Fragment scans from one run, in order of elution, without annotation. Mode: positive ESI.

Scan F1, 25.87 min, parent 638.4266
strong (>30%): 526.183 582.245
medium (5-30%): 184.073 393.086 394.091 525.181 581.241
weak (<5%): 337.024

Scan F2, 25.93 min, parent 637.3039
strong (>30%): 581.243
medium (5-30%): 393.087 525.180 637.304

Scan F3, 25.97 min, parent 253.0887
strong (>30%): 192.924 194.986 210.975 235.121
medium (5-30%): 59.087 111.025 123.077 138.062 151.142 168.930 196.149 207.117 217.145 236.194
weak (<5%): 197.159 209.119 218.139 225.164 233.999

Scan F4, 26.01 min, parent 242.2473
strong (>30%): 182.024 224.126 225.175
medium (5-30%): 87.939 101.928 111.057 128.027 149.134 165.100 184.105 185.132 200.102 206.174 207.156 212.181 214.067
weak (<5%): 98.072 169.105 183.192

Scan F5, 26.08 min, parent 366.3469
strong (>30%): 324.365 348.304 349.173
medium (5-30%): 109.052 122.989 198.177 212.236 226.254 240.160 254.255 268.238 282.267 296.250 303.350 306.251 307.218 308.694 310.205 311.207 330.369 331.334 338.322

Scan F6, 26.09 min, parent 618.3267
strong (>30%): 128.954 184.073 314.241 327.229 336.187 618.325
medium (5-30%): 105.083 183.013 249.143 300.816 326.333 337.746 423.697 456.286 474.309 494.653 506.410 521.224 535.677 570.041

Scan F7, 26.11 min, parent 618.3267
strong (>30%): 533.297 600.585 601.482
medium (5-30%): 314.344 336.199 337.219 347.159 348.165 403.105 441.319 455.504 464.395 506.545 534.311 542.471 557.608 558.576 559.380 560.478 561.504 575.852 599.566

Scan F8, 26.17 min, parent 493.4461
strong (>30%): 435.503 475.402
medium (5-30%): 421.463 433.274 437.401 457.354 476.411
weak (<5%): 403.319 434.834 449.465

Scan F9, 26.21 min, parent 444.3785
strong (>30%): 176.983 311.282 426.319 427.404
medium (5-30%): 347.366 359.335 384.147 385.172 386.260 409.290
weak (<5%): 388.303 401.291

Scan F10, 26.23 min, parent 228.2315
strong (>30%): 175.066 193.107 211.127
medium (5-30%): 210.139

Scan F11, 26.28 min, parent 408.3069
strong (>30%): 221.127 249.205 250.137 266.127 362.330 390.376 391.388
medium (5-30%): 220.195 222.188 248.139 267.142 294.192 326.344 348.336 350.376 363.296 372.348 406.390
weak (<5%): 364.447

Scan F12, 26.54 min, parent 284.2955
strong (>30%): 249.249 266.295 267.263
medium (5-30%): 247.245 248.256

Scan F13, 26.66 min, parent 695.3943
strong (>30%): 581.278 637.342
medium (5-30%): 353.188 695.395

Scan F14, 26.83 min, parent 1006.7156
strong (>30%): 273.186 277.189 291.144 295.176 351.255 535.461 627.498 641.564 645.619 659.524 989.841
medium (5-30%): 329.292 365.282 489.386 507.487 515.546 517.521 531.393 533.386 623.572 917.754 988.773

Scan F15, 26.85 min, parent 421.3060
strong (>30%): 403.397
medium (5-30%): 347.368 361.400 363.290 376.421 385.453 404.302
weak (<5%): 123.061 309.282 321.305 375.396

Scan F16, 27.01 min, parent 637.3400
strong (>30%): 353.188 581.284 637.343
medium (5-30%): 165.031 241.063 297.125 525.222
weak (<5%): 525.154

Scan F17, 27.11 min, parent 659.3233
strong (>30%): 524.876 651.138
medium (5-30%): 177.027 221.154 251.766 333.931 355.958 377.685 385.360 400.015 422.069 443.792 516.956 525.542 596.793 600.427 606.996 607.619 629.318 635.563 641.684 642.695

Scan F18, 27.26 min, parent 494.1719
strong (>30%): 475.448 476.463
medium (5-30%): 255.248 321.370 339.367 409.278 412.188 434.467 436.441 449.537 451.505 477.484 482.574
weak (<5%): 256.100 405.444 431.451 457.431

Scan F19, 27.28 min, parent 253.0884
strong (>30%): 192.979 195.036 196.133 211.016 235.154
medium (5-30%): 83.086 109.095 123.088 138.076 151.117 157.181 165.109 169.049 175.114 177.060 197.177 207.265 217.244 225.126 234.247 236.208
weak (<5%): 137.142

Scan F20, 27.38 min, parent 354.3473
strong (>30%): 102.980 175.004 336.308 337.321
medium (5-30%): 267.125 280.187 291.335 295.166 318.310 319.381 326.347
weak (<5%): 294.097

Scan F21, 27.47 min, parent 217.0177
strong (>30%): 155.120 157.071 173.120 199.074
medium (5-30%): 115.055 147.127 158.031 173.907 175.105 176.017 189.139
weak (<5%): 161.072

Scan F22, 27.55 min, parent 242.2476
strong (>30%): 182.113 187.077 200.137 224.142 225.100
medium (5-30%): 72.039 102.016 111.153 119.011 135.150 168.159 172.094 183.153 184.100 184.956 186.169 189.113 196.170 198.927 201.057 202.045 206.174

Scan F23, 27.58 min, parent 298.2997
strong (>30%): 263.242 281.247
medium (5-30%): 280.264
weak (<5%): 261.312

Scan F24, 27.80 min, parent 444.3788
strong (>30%): 426.371 427.229
medium (5-30%): 310.302 311.378 325.338 359.167 360.232 384.281 388.281 408.422
weak (<5%): 229.093 297.200 350.040

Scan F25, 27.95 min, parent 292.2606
strong (>30%): 273.235 274.297 275.211
medium (5-30%): 81.018 121.017 124.099 135.043 153.072 161.144 162.109 163.164 167.196 193.220 195.190 206.973 208.265 230.019 232.195 233.115 236.215 248.233 257.264

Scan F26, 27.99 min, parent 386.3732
strong (>30%): 368.388
medium (5-30%): 128.953 156.195 164.049 300.328 325.328 350.378
weak (<5%): 134.010

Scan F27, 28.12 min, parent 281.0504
strong (>30%): 245.166 263.204 264.203
medium (5-30%): 165.059 246.190 262.235
weak (<5%): 184.132

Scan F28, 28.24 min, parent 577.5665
strong (>30%): 282.292 296.302
medium (5-30%): 265.219 270.275 279.224 294.227 517.447 519.355 559.494 560.523 561.564 569.030
weak (<5%): 247.231 261.321 492.083 518.323

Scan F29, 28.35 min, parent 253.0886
strong (>30%): 193.043 195.014 211.004 235.154
medium (5-30%): 59.020 71.062 111.080 123.092 151.152 155.001 169.081 175.105 179.094 196.138 207.198 217.192 236.161
weak (<5%): 153.168 197.170

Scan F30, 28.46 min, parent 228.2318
strong (>30%): 127.996 175.167 193.146 210.095 211.189
medium (5-30%): 57.039 88.050 97.054 125.945 144.130 165.064 169.088 170.209 184.058 185.232 186.092 186.929 192.207
weak (<5%): 72.076 102.104 109.110 138.845

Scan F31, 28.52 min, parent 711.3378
strong (>30%): 653.224
medium (5-30%): 369.183 520.430 613.634 626.560 653.906 693.770 694.565
weak (<5%): 447.273 521.368 651.435 692.614

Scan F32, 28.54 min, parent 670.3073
strong (>30%): 653.370
medium (5-30%): 614.449

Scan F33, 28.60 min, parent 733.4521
strong (>30%): 184.025 698.499 715.605 716.424 733.457
medium (5-30%): 185.048 447.206 503.420 613.896 617.835 636.645 648.437 649.215 651.782 660.315 673.630 675.222 676.251 689.491 690.573 714.620 719.717

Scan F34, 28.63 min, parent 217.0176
strong (>30%): 155.039 157.017 173.067 199.134
medium (5-30%): 111.016 114.132 114.946 129.065 133.128 155.833 157.902 175.090 175.985 189.121 198.145

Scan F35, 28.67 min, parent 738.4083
strong (>30%): 548.305
medium (5-30%): 213.080 549.318 720.484
weak (<5%): 532.422

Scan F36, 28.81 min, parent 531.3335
strong (>30%): 513.426
medium (5-30%): 165.019 189.072 250.225 287.297 311.203 335.301 405.447 415.664 420.452 446.115 459.229 465.142 467.532 470.969 472.661 473.502 475.525 495.304 504.048 514.502 522.374

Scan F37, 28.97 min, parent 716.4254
strong (>30%): 207.035 410.187 548.206
medium (5-30%): 191.136 285.169 508.396 546.617 604.277 631.208 660.357 698.540 699.596
weak (<5%): 150.972 452.284

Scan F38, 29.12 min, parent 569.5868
strong (>30%): 284.295 285.298 286.302
weak (<5%): 128.953

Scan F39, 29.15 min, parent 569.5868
strong (>30%): 284.314 285.291 286.291

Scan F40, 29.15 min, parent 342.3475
strong (>30%): 282.316 324.326
weak (<5%): 300.327

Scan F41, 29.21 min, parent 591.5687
strong (>30%): 306.309 307.284 308.323 573.472 574.563
medium (5-30%): 419.238 506.262 507.187 510.369 529.391 531.427 532.611 533.368 547.500
weak (<5%): 184.080 401.410 461.435 548.369 555.430

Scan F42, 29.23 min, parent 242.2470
strong (>30%): 182.122 224.228 225.068
medium (5-30%): 102.082 123.957 158.173 167.165 184.200 198.098 200.116 201.092 206.131 233.212
weak (<5%): 125.089 145.005 153.937 168.147

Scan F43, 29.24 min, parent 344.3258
strong (>30%): 201.128
medium (5-30%): 106.085 128.954 141.918 164.923 225.838 262.980 326.333

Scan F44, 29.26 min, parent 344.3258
strong (>30%): 201.042 326.275
medium (5-30%): 219.207 263.003 284.196 312.254 327.195
weak (<5%): 243.208

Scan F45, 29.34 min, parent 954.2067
strong (>30%): 580.193 598.218
medium (5-30%): 340.084 834.675 937.142

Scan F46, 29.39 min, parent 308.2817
strong (>30%): 156.904 191.812 275.326 290.175

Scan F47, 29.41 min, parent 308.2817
strong (>30%): 273.279 290.152 291.216
medium (5-30%): 84.092 149.075 167.132 193.116 226.162 236.263 238.206 248.141 249.276 251.204 252.257 266.092 267.060 280.254
weak (<5%): 129.001 140.166 191.172 265.042 298.700

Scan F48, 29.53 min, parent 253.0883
strong (>30%): 193.087 195.042 196.204 211.051 235.223
medium (5-30%): 59.056 97.127 109.129 111.051 138.165 151.043 169.046 174.970 178.111 207.203 217.223 236.188
weak (<5%): 123.015 133.172 147.157 179.094

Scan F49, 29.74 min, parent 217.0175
strong (>30%): 155.010 157.018 173.042 199.147
medium (5-30%): 110.994 115.102 133.058 143.145 158.126 161.176 175.109 176.002 194.043
weak (<5%): 129.028 134.951 148.992 159.124

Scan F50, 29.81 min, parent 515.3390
strong (>30%): 403.202 441.255 459.266
medium (5-30%): 128.954 287.031 347.140 385.191
weak (<5%): 207.883 208.015 285.878 305.758 352.682

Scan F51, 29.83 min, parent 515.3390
strong (>30%): 459.311 497.433
medium (5-30%): 441.329 457.506 498.386

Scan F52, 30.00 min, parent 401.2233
strong (>30%): 345.172
medium (5-30%): 346.136 355.311 383.357
weak (<5%): 382.432 392.817

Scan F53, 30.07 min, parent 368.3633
strong (>30%): 340.401 350.373
medium (5-30%): 286.938 319.397 351.297
weak (<5%): 308.270 324.396

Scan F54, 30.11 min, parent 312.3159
strong (>30%): 276.345 277.328 294.333 295.328
medium (5-30%): 199.200 275.308
weak (<5%): 213.259 227.248

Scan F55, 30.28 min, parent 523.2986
strong (>30%): 325.183 401.239
medium (5-30%): 116.997 193.089 221.084 309.186 505.348
weak (<5%): 115.026 463.279

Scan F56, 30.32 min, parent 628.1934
strong (>30%): 223.000 355.043 371.152 445.030 593.230
medium (5-30%): 207.026 297.111 341.341 342.323 543.047 554.201 567.518 568.497 569.506 570.445 571.413 587.076 609.629 610.583 611.391
weak (<5%): 566.360 619.735

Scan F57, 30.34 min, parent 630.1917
strong (>30%): 223.105 357.212 371.205 372.122 373.185 447.291 525.529 544.804 545.414 571.567 595.001 611.624 612.532 613.541
medium (5-30%): 224.947 420.390 543.473 556.346 570.451 572.501 586.460 589.077

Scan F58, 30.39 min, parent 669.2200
strong (>30%): 584.169 625.317 650.445 651.483
medium (5-30%): 231.895 280.279 289.072 501.267 544.681 569.638 571.598 587.024 608.565 609.523 610.869 611.520 626.679 633.825 637.574 639.044 652.716 660.562

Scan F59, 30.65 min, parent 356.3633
strong (>30%): 267.999 285.010 286.010 287.007 338.342
medium (5-30%): 95.085 103.075 185.102 224.278 267.000 268.996 295.297 296.328 316.857 326.852
weak (<5%): 176.188 305.758 328.665 330.373 348.921

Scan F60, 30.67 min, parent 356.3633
strong (>30%): 267.980 338.329 339.278
medium (5-30%): 265.301 266.970 269.086 284.963 286.134 296.133 299.168 310.367 312.330 326.373
weak (<5%): 314.328 321.220 328.375

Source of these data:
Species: Homo sapiens
Acquired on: LTQ Orbitrap Velos
Method: lipidomics, positive mode
Time: 12 hours
Treatment: MERS-CoV expressing RFP infection
Material: Calu-3 2B4 cells
Study: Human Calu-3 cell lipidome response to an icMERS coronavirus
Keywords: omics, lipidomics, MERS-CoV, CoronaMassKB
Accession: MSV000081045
